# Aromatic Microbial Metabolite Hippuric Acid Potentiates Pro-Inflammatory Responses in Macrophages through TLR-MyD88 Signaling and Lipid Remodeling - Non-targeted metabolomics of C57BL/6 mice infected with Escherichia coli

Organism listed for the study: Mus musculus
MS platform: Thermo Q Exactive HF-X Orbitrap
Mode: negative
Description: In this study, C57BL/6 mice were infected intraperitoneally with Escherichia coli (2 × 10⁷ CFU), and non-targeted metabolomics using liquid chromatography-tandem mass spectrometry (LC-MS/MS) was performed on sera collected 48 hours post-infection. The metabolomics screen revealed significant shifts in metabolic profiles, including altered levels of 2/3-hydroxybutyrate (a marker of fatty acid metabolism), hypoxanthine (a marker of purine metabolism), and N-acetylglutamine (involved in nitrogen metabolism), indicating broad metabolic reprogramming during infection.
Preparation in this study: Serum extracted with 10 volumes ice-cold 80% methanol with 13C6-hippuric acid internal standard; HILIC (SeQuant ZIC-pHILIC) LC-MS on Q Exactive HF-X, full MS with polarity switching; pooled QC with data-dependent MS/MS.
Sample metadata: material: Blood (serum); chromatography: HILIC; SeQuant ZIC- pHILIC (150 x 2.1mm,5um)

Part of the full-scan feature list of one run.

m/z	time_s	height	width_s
311.223	80	2.3e5	12
283.192	80	2.1e5	8
369.301	80	1.6e5	15
329.234	80	1.1e5	18
311.259	80	1.1e5	12
315.254	80	1.1e5	19
339.254	80	1.0e5	23
239.202	80	9.9e4	21
165.041	81	2.6e6	3
93.001	81	1.1e6	36
185.155	81	1.0e6	68
248.080	81	9.8e5	10
277.181	81	5.0e5	12
255.197	81	2.9e5	9
271.228	81	2.6e5	10
241.181	81	2.0e5	9
299.202	81	1.8e5	12
293.176	81	1.7e5	21
197.155	81	1.3e5	35
323.150	81	1.2e5	7
225.150	81	9.8e4	36
371.244	81	9.8e4	12
325.202	81	9.2e4	23
243.160	81	9.2e4	30
250.145	82	1.2e6	19
77.383	82	3.2e5	7
697.293	82	2.8e5	7
253.145	82	2.7e5	8
173.859	82	2.3e5	7
183.139	82	2.1e5	30
227.165	82	2.0e5	9
209.155	82	1.8e5	9
221.155	82	1.2e5	40
696.446	82	1.2e5	4
174.110	82	1.0e5	6
187.134	82	9.8e4	12
395.244	82	9.0e4	16
165.041	84	4.1e6	8
171.139	84	3.9e6	34
223.029	84	2.5e6	21
